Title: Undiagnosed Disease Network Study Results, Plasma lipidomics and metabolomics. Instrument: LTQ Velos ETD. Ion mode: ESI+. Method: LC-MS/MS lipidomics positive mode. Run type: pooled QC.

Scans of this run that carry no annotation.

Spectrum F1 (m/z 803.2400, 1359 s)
784.766  6; 760.661  17; 759.526  38; 679.653  5
662.678  4; 661.657  6; 414.407  5; 185.092  9
184.047  100

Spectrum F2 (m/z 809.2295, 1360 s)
750.578  46; 749.564  18; 626.583  77; 625.574  45
624.569  8; 604.602  3; 198.089  22; 185.077  8
184.073  100; 146.982  27

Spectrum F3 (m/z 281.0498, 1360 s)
267.100  59; 264.952  100; 263.263  89; 262.277  11
253.202  27; 239.213  23; 224.134  11; 223.225  11
207.100  74; 205.927  53; 197.929  24; 195.180  9
192.983  17; 151.019  9; 150.151  9; 149.083  48
127.052  15; 105.080  11

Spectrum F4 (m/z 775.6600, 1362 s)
757.552  23; 651.661  6; 650.630  4; 186.027  11
185.048  28; 184.051  100

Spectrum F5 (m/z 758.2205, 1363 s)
429.089  17; 415.037  61; 359.029  51; 355.070  51
344.977  15; 341.018  76; 326.966  12; 299.062  71
285.010  13; 281.051  100; 266.999  7; 239.095  16
225.043  30; 221.084  51; 207.032  10; 167.056  8
149.045  65; 147.066  20

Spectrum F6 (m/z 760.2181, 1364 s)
417.035  53; 416.037  27; 415.037  36; 361.026  35
359.028  39; 357.068  36; 355.070  38; 343.016  45
342.018  28; 341.017  51; 301.059  28; 299.061  71
283.048  49; 282.051  41; 281.051  100; 225.043  35
221.084  61; 149.045  90

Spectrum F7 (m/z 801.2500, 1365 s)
783.707  6; 782.575  21; 184.969  16; 184.038  100

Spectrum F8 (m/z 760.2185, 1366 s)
638.584  100; 419.032  22; 417.034  35; 361.026  35
357.067  30; 343.016  45; 342.018  21; 301.059  47
300.061  24; 299.061  35; 283.048  54; 282.051  29
281.051  38; 223.080  20; 221.084  31; 184.073  60
151.042  30; 149.045  56

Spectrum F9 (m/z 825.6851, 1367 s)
807.644  25; 795.823  6; 766.567  35; 765.609  14
642.647  3; 183.982  100

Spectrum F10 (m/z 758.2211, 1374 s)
429.088  16; 415.037  58; 359.029  55; 355.070  45
344.977  19; 341.018  77; 326.966  14; 299.062  69
285.010  14; 281.051  100; 239.095  17; 225.043  31
221.084  51; 207.032  12; 184.073  35; 167.055  8
149.045  70; 147.066  19

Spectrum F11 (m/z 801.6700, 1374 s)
783.704  19; 782.605  9; 186.073  5; 185.031  20
184.008  100

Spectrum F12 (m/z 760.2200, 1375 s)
417.035  24; 415.037  19; 361.026  19; 359.029  18
357.067  17; 355.071  17; 343.015  24; 342.018  15
341.018  27; 301.059  18; 299.062  40; 283.048  28
282.052  20; 281.051  50; 225.043  16; 221.084  31
184.073  100; 149.045  49

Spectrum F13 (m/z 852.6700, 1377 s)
852.661  78; 822.560  5; 793.587  54; 792.579  19
669.658  7; 629.626  3; 186.069  8; 185.035  24
184.018  100

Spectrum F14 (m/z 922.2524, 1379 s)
429.089  10; 415.037  5; 400.984  4; 359.029  11
355.070  23; 341.018  14; 311.098  7; 299.062  8
285.010  4; 281.051  11; 239.095  3; 237.079  100
225.043  5; 223.064  5; 221.084  10; 163.061  8
149.045  9

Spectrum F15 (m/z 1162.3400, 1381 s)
1144.940  24; 1144.105  100; 1114.526  43; 1111.681  34
1102.910  34; 1081.324  9; 1077.469  9; 1048.896  16
1000.621  9; 945.611  12; 836.397  21; 814.627  18
813.737  9; 805.286  9; 609.269  10; 567.354  8
356.351  13; 355.075  8

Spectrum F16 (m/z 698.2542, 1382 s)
369.122  14; 355.070  9; 313.114  3; 299.062  28
295.103  33; 281.051  40; 239.095  32; 225.043  61
221.084  100; 209.012  4; 207.032  19; 167.056  6
149.045  48; 147.066  12

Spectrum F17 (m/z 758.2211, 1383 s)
475.003  8; 429.089  18; 415.037  57; 359.029  52
355.070  48; 344.977  16; 341.018  67; 326.966  10
299.062  69; 285.010  12; 281.051  100; 239.095  16
225.043  27; 221.084  50; 207.032  10; 184.073  37
149.045  60; 147.066  16

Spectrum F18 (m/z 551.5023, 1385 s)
551.509  57; 495.368  13; 295.294  3; 239.213  100
221.229  12; 211.156  10; 165.106  6; 151.066  8
137.081  11; 125.114  5; 123.003  14

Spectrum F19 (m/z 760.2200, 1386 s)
417.035  21; 415.036  15; 361.026  15; 359.029  18
357.067  14; 355.069  16; 343.016  20; 342.017  13
341.018  25; 301.059  15; 299.062  34; 283.048  22
282.052  15; 281.051  46; 225.043  17; 221.084  28
184.073  100; 149.045  45

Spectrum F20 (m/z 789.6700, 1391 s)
771.656  15; 770.603  11; 186.050  7; 185.005  23
184.012  100

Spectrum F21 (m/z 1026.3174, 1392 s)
977.167  100; 976.202  14; 755.115  8; 681.120  3
311.119  3; 237.068  15

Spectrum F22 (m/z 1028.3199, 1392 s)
311.097  5; 239.076  15; 238.080  22; 237.079  100
223.064  7; 163.061  4

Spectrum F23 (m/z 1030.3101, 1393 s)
311.098  5; 240.078  8; 239.076  41; 238.080  41
237.079  100; 225.058  4; 223.064  6; 207.069  4
163.060  5

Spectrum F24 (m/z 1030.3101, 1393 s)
981.121  100; 980.483  26; 979.036  3; 759.206  4
239.057  4; 238.007  4; 236.975  10

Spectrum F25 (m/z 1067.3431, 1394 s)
1012.555  100; 1011.410  32; 956.402  18; 955.363  9

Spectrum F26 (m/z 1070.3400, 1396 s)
1051.959  28; 1034.937  10; 1016.974  16; 1014.448  91
1013.665  100; 1012.687  44; 1010.758  10; 958.533  42
957.586  51; 955.348  8; 902.608  11; 888.194  11
879.690  25; 871.695  32; 838.709  26; 833.099  15
655.678  21; 375.221  12

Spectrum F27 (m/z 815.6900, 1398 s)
815.680  4; 797.582  32; 185.997  12; 185.104  29
184.055  100

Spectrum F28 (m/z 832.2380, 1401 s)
429.089  7; 415.037  25; 400.985  13; 359.029  19
355.070  100; 344.977  8; 341.018  25; 326.966  6
299.062  34; 285.010  21; 281.051  48; 266.999  10
239.095  14; 225.043  18; 221.085  47; 207.033  6
149.045  30; 147.066  8

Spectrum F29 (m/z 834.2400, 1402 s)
417.035  22; 415.037  19; 359.028  19; 357.068  68
356.070  51; 355.070  100; 343.016  17; 341.017  28
299.061  39; 285.010  25; 283.049  21; 282.051  20
281.051  54; 239.095  21; 225.043  24; 223.081  16
221.084  68; 149.045  52

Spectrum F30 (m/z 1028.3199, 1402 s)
1001.789  3; 988.477  4; 940.518  4; 670.458  3
613.426  3; 601.921  4; 533.342  3; 521.302  4
281.053  3; 276.061  3; 239.076  20; 238.080  20
237.079  100; 230.876  3; 223.064  7; 216.919  3
207.070  6; 187.964  4

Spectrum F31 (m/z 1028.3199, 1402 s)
979.255  100; 978.623  32; 977.315  3; 757.151  9
682.905  7; 535.203  3; 238.033  3; 237.086  14

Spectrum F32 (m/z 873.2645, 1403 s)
857.800  13; 856.569  40; 855.469  62; 854.517  100
838.402  11; 835.887  33; 814.704  55; 813.610  93
812.552  8; 749.966  8; 689.414  21; 688.199  10
670.698  20; 615.784  13; 554.297  16; 537.598  17
384.930  25; 309.351  7

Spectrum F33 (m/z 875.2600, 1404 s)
862.954  4; 856.651  4; 836.855  5; 835.352  7
816.567  19; 815.565  39; 814.898  20; 706.024  5
694.343  4; 692.532  100; 639.665  3; 637.213  7
625.226  4; 311.218  3; 231.091  8

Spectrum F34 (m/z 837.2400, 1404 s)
778.602  7; 777.596  42; 654.608  17; 653.603  100
652.599  12; 359.064  8; 358.068  15; 357.067  21
356.070  13; 355.070  8; 301.059  6; 283.048  9
281.051  6; 223.081  9; 222.085  6; 221.084  11
149.045  11; 146.982  13

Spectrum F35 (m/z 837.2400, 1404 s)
778.520  21; 777.544  100; 776.713  13; 653.529  5
505.996  3; 359.993  4; 358.995  9; 357.987  17
357.007  21; 355.993  12; 355.010  8; 282.977  5
281.990  3; 280.988  3

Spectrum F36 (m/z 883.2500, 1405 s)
865.838  70; 864.876  55; 852.502  71; 850.746  45
837.879  32; 835.663  46; 832.724  37; 824.641  33
823.739  22; 822.751  100; 821.815  30; 820.991  26
796.326  17; 700.366  21; 577.567  17; 509.283  23
464.315  37; 279.215  87

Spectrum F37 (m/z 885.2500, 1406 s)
877.358  21; 875.963  29; 867.601  100; 866.916  44
850.804  18; 849.609  53; 848.524  13; 826.589  66
825.546  35; 819.762  21; 810.879  13; 808.472  15
766.384  27; 722.271  29; 687.376  22; 587.351  16
528.240  38; 490.393  31

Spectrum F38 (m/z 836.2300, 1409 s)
776.592  43; 653.604  40; 652.600  100; 417.035  18
359.064  18; 358.068  25; 357.067  74; 356.070  36
355.070  36; 301.059  19; 299.062  20; 283.048  29
282.052  17; 281.051  26; 223.081  24; 222.084  18
221.084  32; 149.045  35

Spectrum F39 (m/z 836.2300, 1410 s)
777.582  57; 776.564  100; 653.697  4; 652.676  7
507.171  5; 506.226  4; 505.143  6; 431.064  6
359.053  12; 358.066  18; 357.040  47; 356.063  22
355.037  18; 283.046  9; 282.070  6; 281.020  8
269.100  6; 267.077  6

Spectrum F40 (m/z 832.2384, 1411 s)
429.088  6; 415.037  23; 400.984  11; 359.029  18
355.070  100; 344.976  7; 341.018  22; 326.966  6
299.062  32; 285.010  20; 281.051  46; 266.999  10
239.095  15; 225.043  17; 221.084  47; 207.032  6
149.045  30; 147.066  9

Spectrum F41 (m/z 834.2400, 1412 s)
417.036  26; 415.038  22; 359.028  23; 357.067  74
356.070  48; 355.070  100; 343.015  17; 341.017  28
299.061  45; 285.010  26; 283.048  28; 282.051  18
281.051  59; 239.095  23; 225.043  25; 222.085  19
221.084  71; 149.045  62

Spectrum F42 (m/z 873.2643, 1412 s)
856.388  10; 855.709  25; 854.545  46; 837.740  14
814.732  38; 813.658  100; 812.876  26; 773.631  12
768.682  17; 748.567  13; 711.557  36; 697.711  10
690.462  37; 689.382  12; 687.692  11; 677.652  11
617.612  14; 615.338  17

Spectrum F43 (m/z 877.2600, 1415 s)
860.554  9; 859.666  15; 850.692  7; 848.497  6
846.059  5; 841.493  9; 837.600  12; 825.592  5
818.512  23; 817.570  23; 816.687  8; 796.650  8
694.450  100; 693.584  24; 692.629  6; 637.475  8
189.071  5; 184.011  41

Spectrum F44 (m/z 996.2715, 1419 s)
429.087  5; 415.036  8; 400.984  4; 359.029  10
355.071  13; 341.017  13; 311.098  8; 299.061  10
285.010  5; 281.051  12; 239.095  3; 237.079  100
225.043  7; 223.064  5; 221.084  10; 163.060  6
149.045  12

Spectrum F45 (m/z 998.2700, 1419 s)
429.091  4; 359.029  6; 356.068  4; 355.066  9
342.018  5; 341.016  13; 306.009  4; 299.062  10
281.051  16; 239.075  17; 238.080  22; 237.079  100
225.044  9; 223.063  8; 222.086  5; 221.084  14
163.061  7; 149.045  11

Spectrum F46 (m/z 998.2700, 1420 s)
980.029  12; 965.191  32; 938.106  12; 717.509  14
505.209  22; 504.113  13; 503.170  16; 431.087  23
430.124  16; 429.137  33; 356.257  11; 355.066  18
342.045  9; 341.023  9; 311.224  13; 239.104  15
238.040  24; 237.030  100

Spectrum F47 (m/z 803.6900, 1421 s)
785.550  10; 784.554  17; 185.940  3; 184.927  17
183.957  100

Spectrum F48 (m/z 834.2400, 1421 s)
618.619  5; 516.331  4; 515.830  8; 417.034  7
415.037  6; 357.067  23; 356.070  17; 355.070  34
341.018  5; 299.061  10; 283.049  7; 282.051  5
281.051  14; 239.095  5; 225.043  5; 221.084  19
184.073  100; 149.045  11

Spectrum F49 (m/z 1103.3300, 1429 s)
312.098  3; 311.097  6; 240.078  3; 239.076  22
238.080  35; 237.079  100; 223.064  7; 207.068  4
163.060  5; 149.045  3

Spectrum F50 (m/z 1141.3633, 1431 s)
1122.775  34; 1106.049  45; 1089.862  50; 1083.949  37
1081.186  30; 1078.768  100; 1068.793  32; 1060.195  71
1010.040  24; 995.209  32; 965.055  52; 911.040  36
908.409  27; 900.861  41; 824.578  44; 823.721  50
785.717  26; 723.176  27

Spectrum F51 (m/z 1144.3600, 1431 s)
1134.559  13; 1111.148  18; 1093.401  9; 981.765  10
900.600  5; 891.407  5; 883.734  13; 869.965  5
840.656  9; 824.646  50; 823.648  100; 809.545  9
764.671  7; 741.007  10; 628.473  7; 538.463  15
399.172  16; 280.995  5

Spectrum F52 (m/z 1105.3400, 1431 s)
311.096  4; 240.077  13; 239.076  46; 238.080  49
237.079  100; 225.058  3; 224.065  3; 223.064  8
207.069  5; 163.060  7; 149.045  3

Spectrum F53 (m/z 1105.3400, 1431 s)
1056.049  100; 1054.545  5; 834.124  4

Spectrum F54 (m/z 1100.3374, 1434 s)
311.099  6; 239.076  18; 238.080  23; 237.079  100
225.045  4; 223.064  6; 207.067  5; 163.060  5

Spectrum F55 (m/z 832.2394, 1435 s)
429.089  6; 415.037  24; 400.984  13; 359.028  17
355.070  100; 344.976  8; 341.018  25; 299.062  33
285.010  20; 281.051  48; 266.999  10; 239.095  13
225.043  18; 221.084  47; 207.032  7; 184.073  100
149.045  31; 147.065  8

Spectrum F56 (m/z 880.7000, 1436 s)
862.726  6; 822.735  6; 821.577  6; 820.667  12
697.624  3; 594.457  3; 593.475  4; 186.023  7
185.065  23; 184.011  100

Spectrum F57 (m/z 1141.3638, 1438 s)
1126.944  53; 1126.229  61; 1125.054  34; 1108.825  37
1096.569  53; 1080.537  87; 1042.702  81; 1038.608  51
1031.746  36; 994.612  33; 979.724  42; 835.595  55
823.770  100; 761.765  61; 533.100  34; 443.096  33
389.101  33; 309.329  54

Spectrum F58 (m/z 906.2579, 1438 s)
429.088  34; 418.995  6; 415.037  20; 400.984  20
359.028  63; 355.070  100; 344.977  7; 341.017  78
299.061  38; 285.009  27; 281.051  51; 266.999  13
239.095  23; 225.043  36; 221.084  71; 207.032  12
149.045  46; 147.066  12

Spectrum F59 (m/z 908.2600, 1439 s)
431.087  23; 429.088  25; 361.026  34; 360.029  29
359.028  61; 357.067  53; 356.070  45; 355.070  100
343.015  40; 342.018  36; 341.017  81; 299.061  45
285.009  35; 281.051  64; 239.095  33; 225.043  53
221.084  91; 149.045  72

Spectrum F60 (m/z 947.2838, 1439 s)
930.583  43; 928.962  100; 917.146  25; 915.816  33
888.499  64; 885.536  28; 882.577  29; 861.463  42
841.488  42; 835.764  20; 817.646  21; 810.791  20
745.378  31; 697.500  58; 635.725  26; 527.187  22
520.526  30; 494.286  32

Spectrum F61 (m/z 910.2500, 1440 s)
433.044  36; 432.041  51; 431.043  100; 430.039  55
429.051  44; 359.014  13; 358.054  21; 357.047  51
356.044  28; 355.051  34; 343.984  11; 342.983  29
342.006  15; 341.000  17; 282.996  11; 281.021  8
268.962  8; 266.978  7

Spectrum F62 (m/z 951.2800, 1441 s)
933.872  27; 933.138  69; 915.901  77; 912.775  79
911.867  46; 904.657  18; 893.758  34; 892.720  35
888.661  27; 874.648  45; 866.675  100; 825.586  22
782.534  33; 687.840  18; 635.287  30; 578.112  17
548.327  45; 272.780  19

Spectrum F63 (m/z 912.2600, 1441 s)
435.047  14; 434.094  30; 433.096  92; 432.089  91
431.123  100; 430.127  43; 429.105  20; 360.111  14
359.075  33; 358.114  34; 357.103  53; 356.084  28
355.094  22; 345.049  16; 344.030  19; 343.039  30
341.029  14; 283.079  14

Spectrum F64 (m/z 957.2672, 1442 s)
632.637  6; 616.639  6; 614.625  3; 368.388  3
282.279  11; 265.272  11; 264.268  100; 252.268  14

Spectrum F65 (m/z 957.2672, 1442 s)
939.676  10; 938.792  9; 921.539  4; 911.641  5
910.695  7; 898.667  4; 896.783  10; 794.583  8
633.687  32; 632.638  90; 616.652  20; 615.701  30
614.671  100; 614.067  13; 602.618  8; 587.393  4
574.541  4; 264.311  82

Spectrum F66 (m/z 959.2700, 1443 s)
950.807  19; 941.678  100; 940.833  77; 922.763  23
912.828  34; 901.634  33; 900.803  31; 899.579  24
898.922  74; 874.707  70; 869.804  18; 838.521  20
833.429  18; 726.716  22; 634.892  22; 617.894  35
616.602  43; 615.482  31

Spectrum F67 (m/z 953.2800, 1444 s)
935.751  53; 934.806  36; 916.618  31; 912.837  17
910.836  50; 904.207  25; 894.807  42; 893.712  100
876.531  26; 846.548  43; 837.767  18; 778.704  18
765.870  16; 575.595  18; 574.516  29; 549.679  19
548.527  30; 357.188  21

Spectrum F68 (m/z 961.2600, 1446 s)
944.747  59; 943.751  100; 942.694  6; 926.700  28
925.797  30; 924.944  5; 901.587  4; 900.643  4
876.684  13; 825.734  4

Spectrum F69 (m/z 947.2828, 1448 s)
930.667  100; 928.945  80; 911.696  43; 894.076  88
889.711  72; 885.123  81; 883.644  86; 873.881  58
864.686  72; 847.710  60; 837.678  95; 825.544  73
815.804  74; 663.860  72; 577.763  55; 555.192  42
531.432  84; 339.237  47

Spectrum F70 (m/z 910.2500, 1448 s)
893.330  12; 433.184  47; 432.067  34; 431.082  100
430.113  62; 429.095  34; 359.141  16; 358.089  15
357.079  43; 356.074  29; 355.115  25; 343.066  34
342.061  11; 341.145  29; 284.931  10; 282.066  10
281.202  12; 268.088  9

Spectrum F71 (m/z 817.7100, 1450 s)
799.672  27; 798.672  3; 186.012  8; 185.020  27
183.997  100

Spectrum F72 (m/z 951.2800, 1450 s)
933.756  100; 914.098  21; 911.825  75; 910.904  20
907.015  24; 891.600  63; 890.123  25; 839.801  23
837.467  18; 831.398  20; 819.588  24; 809.719  28
767.945  18; 765.511  20; 667.501  19; 570.580  28
454.972  46; 421.413  24

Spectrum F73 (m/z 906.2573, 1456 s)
429.089  29; 415.037  21; 400.984  17; 359.029  52
355.070  83; 341.018  67; 299.062  30; 285.010  25
281.051  47; 266.999  10; 239.095  21; 225.043  32
221.084  62; 207.032  12; 185.077  8; 184.073  100
149.045  40; 147.066  10

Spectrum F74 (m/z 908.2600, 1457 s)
361.026  13; 359.029  26; 357.068  19; 356.071  19
355.070  43; 343.016  15; 342.019  16; 341.017  31
299.061  18; 285.010  13; 281.051  25; 279.147  100
225.043  22; 221.084  37; 184.073  91; 166.063  13
149.045  31; 104.107  14
